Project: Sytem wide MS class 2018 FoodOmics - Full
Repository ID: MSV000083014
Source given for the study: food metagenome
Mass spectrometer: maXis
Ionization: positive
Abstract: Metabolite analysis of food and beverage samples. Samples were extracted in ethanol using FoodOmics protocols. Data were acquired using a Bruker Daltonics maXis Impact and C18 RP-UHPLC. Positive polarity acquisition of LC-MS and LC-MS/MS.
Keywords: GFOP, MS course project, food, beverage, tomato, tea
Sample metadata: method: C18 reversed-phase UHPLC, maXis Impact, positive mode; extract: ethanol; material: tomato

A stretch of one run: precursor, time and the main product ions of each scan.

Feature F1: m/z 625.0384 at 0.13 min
<pre>
1. 477.990,4
2. 540.006,12
3. 558.017,4
4. 622.029,100
5. 623.032,19
</pre>

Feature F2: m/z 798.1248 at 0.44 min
<pre>
1. 160.077,100
2. 161.079,11
3. 177.103,15
4. 178.107,3
5. 622.031,19
6. 623.033,3
</pre>

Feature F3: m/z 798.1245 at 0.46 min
<pre>
1. 160.076,100
2. 161.080,12
3. 177.105,15
4. 622.027,18
</pre>

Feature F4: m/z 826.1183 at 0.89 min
<pre>
1. 188.071,24
2. 189.074,4
3. 205.098,11
4. 622.029,100
5. 623.033,15
</pre>

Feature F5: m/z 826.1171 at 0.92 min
<pre>
1. 188.071,26
2. 189.075,4
3. 205.098,12
4. 622.029,100
5. 623.033,17
</pre>

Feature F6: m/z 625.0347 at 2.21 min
<pre>
1. 477.990,5
2. 540.007,11
3. 558.017,4
4. 622.029,100
5. 623.033,18
</pre>

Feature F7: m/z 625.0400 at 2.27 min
<pre>
1. 477.990,4
2. 540.006,11
3. 558.016,4
4. 622.029,100
5. 623.032,19
</pre>

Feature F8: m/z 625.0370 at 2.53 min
<pre>
1. 477.990,4
2. 540.006,12
3. 558.016,4
4. 622.029,100
5. 623.032,18
</pre>

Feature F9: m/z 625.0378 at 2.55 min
<pre>
1. 477.990,4
2. 540.006,13
3. 558.018,4
4. 622.029,100
5. 623.032,18
</pre>

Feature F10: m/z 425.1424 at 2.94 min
<pre>
1. 231.016,3
2. 293.100,5
3. 423.166,17
4. 425.141,100
</pre>

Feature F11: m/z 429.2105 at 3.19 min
<pre>
1. 150.077,2
2. 203.058,1
3. 249.149,2
4. 251.156,1
5. 267.158,1
6. 411.201,18
7. 412.197,3
8. 429.210,100
</pre>

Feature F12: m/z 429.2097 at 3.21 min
<pre>
1. 411.199,22
2. 412.204,5
3. 429.210,100
</pre>

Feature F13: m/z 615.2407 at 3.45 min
<pre>
1. 136.078,23
2. 146.061,20
3. 182.082,14
4. 200.067,9
5. 205.095,16
6. 207.115,22
7. 233.093,100
8. 234.095,13
9. 260.102,9
10. 269.115,19
11. 320.128,10
12. 347.137,16
13. 383.159,10
14. 615.245,12
</pre>

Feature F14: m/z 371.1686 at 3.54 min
<pre>
1. 145.027,10
2. 149.060,6
3. 177.057,9
4. 202.106,4
5. 209.116,6
6. 260.115,5
7. 271.045,6
8. 371.169,100
</pre>

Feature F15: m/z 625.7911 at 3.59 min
<pre>
1. 331.955,4
2. 393.971,5
3. 475.993,4
4. 477.992,5
5. 478.989,4
6. 535.762,3
7. 540.005,11
8. 541.009,10
9. 558.016,4
10. 616.785,8
11. 617.291,5
12. 622.029,57
13. 623.031,100
14. 624.033,18
</pre>

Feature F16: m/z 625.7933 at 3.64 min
<pre>
1. 457.206,24
2. 457.710,10
3. 535.762,51
4. 536.262,33
5. 536.765,13
6. 540.005,12
7. 541.010,9
8. 592.386,9
9. 616.787,10
10. 617.291,8
11. 622.029,57
12. 623.032,100
13. 624.036,17
14. 625.792,11
</pre>

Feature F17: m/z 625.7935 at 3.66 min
<pre>
1. 393.971,4
2. 457.208,6
3. 457.710,4
4. 475.994,4
5. 477.991,6
6. 535.761,12
7. 536.263,8
8. 540.005,13
9. 541.010,11
10. 558.020,4
11. 559.022,4
12. 622.029,66
13. 623.032,100
14. 624.035,21
</pre>

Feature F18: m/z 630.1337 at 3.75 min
<pre>
1. 303.050,69
2. 324.025,21
3. 331.103,100
4. 334.063,14
5. 377.021,24
6. 395.031,26
7. 430.333,34
8. 431.334,14
9. 536.265,19
10. 536.769,22
11. 537.265,16
12. 592.382,18
13. 610.392,19
14. 617.788,19
</pre>

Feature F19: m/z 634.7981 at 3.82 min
<pre>
1. 145.050,15
2. 430.332,15
3. 457.206,49
4. 457.708,26
5. 535.762,100
6. 536.264,68
7. 536.765,27
8. 592.385,23
9. 610.397,17
10. 611.403,9
11. 616.786,23
12. 617.288,15
13. 625.792,26
14. 626.296,15
</pre>

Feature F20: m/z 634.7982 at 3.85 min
<pre>
1. 457.205,67
2. 457.707,27
3. 535.761,100
4. 536.264,47
5. 536.763,26
6. 592.388,15
7. 615.785,25
8. 616.279,14
9. 616.784,17
10. 617.289,15
11. 624.783,23
12. 625.284,12
13. 625.793,16
14. 626.293,14
</pre>

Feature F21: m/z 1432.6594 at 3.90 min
<pre>
1. 194.103,2
2. 303.051,2
3. 325.111,4
4. 1030.505,2
5. 1090.538,2
6. 1372.630,13
7. 1373.647,7
8. 1374.657,4
9. 1430.646,8
10. 1432.658,100
</pre>

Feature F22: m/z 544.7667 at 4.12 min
<pre>
1. 145.050,12
2. 161.133,11
3. 255.211,13
4. 430.332,21
5. 431.338,6
6. 448.342,17
7. 457.206,61
8. 457.708,32
9. 458.209,12
10. 527.760,9
11. 535.762,100
12. 536.264,74
13. 536.765,22
14. 544.765,8
</pre>

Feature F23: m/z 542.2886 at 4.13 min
<pre>
1. 127.040,6
2. 145.050,11
3. 161.134,10
4. 255.212,13
5. 273.222,7
6. 430.333,17
7. 431.337,6
8. 448.342,13
9. 457.208,47
10. 457.707,14
11. 527.763,7
12. 535.762,100
13. 536.262,28
14. 536.765,9
</pre>

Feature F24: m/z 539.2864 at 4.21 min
<pre>
1. 93.073,4
2. 127.038,5
3. 129.126,4
4. 255.211,4
5. 273.165,4
6. 293.135,16
7. 457.205,14
8. 457.706,3
9. 521.269,6
10. 527.764,7
11. 528.262,4
12. 537.270,13
13. 539.287,100
</pre>

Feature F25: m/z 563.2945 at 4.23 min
<pre>
1. 121.066,8
2. 145.051,9
3. 255.211,10
4. 430.334,12
5. 457.207,40
6. 457.708,17
7. 490.350,12
8. 512.243,13
9. 526.756,38
10. 527.259,13
11. 535.763,100
12. 536.262,36
13. 536.764,13
14. 556.767,11
</pre>

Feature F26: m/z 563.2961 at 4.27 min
<pre>
1. 133.089,35
2. 149.098,37
3. 161.135,23
4. 255.211,24
5. 435.275,24
6. 457.206,87
7. 457.711,52
8. 474.351,28
9. 527.768,100
10. 528.266,46
11. 528.769,24
12. 535.759,83
13. 536.268,37
14. 556.769,29
</pre>

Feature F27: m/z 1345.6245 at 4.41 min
<pre>
1. 163.061,6
2. 271.209,5
3. 273.222,4
4. 295.103,11
5. 325.112,5
6. 401.342,6
7. 415.322,100
8. 416.325,26
9. 417.335,18
10. 418.344,3
11. 577.373,13
12. 578.376,4
13. 579.389,4
</pre>

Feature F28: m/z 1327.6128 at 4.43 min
<pre>
1. 145.051,17
2. 163.061,17
3. 273.223,7
4. 295.104,19
5. 325.114,10
6. 397.311,8
7. 399.328,15
8. 415.322,62
9. 416.327,19
10. 417.338,100
11. 418.342,23
12. 577.374,11
13. 579.389,38
14. 580.395,10
</pre>

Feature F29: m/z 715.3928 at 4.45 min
<pre>
1. 418.340,6
2. 715.391,100
</pre>

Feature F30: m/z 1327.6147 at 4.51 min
<pre>
1. 163.062,11
2. 295.104,12
3. 325.115,8
4. 341.161,8
5. 399.327,7
6. 415.322,100
7. 416.325,30
8. 417.336,48
9. 418.343,15
10. 575.358,19
11. 576.364,8
12. 577.372,13
13. 579.389,15
14. 707.401,16
</pre>
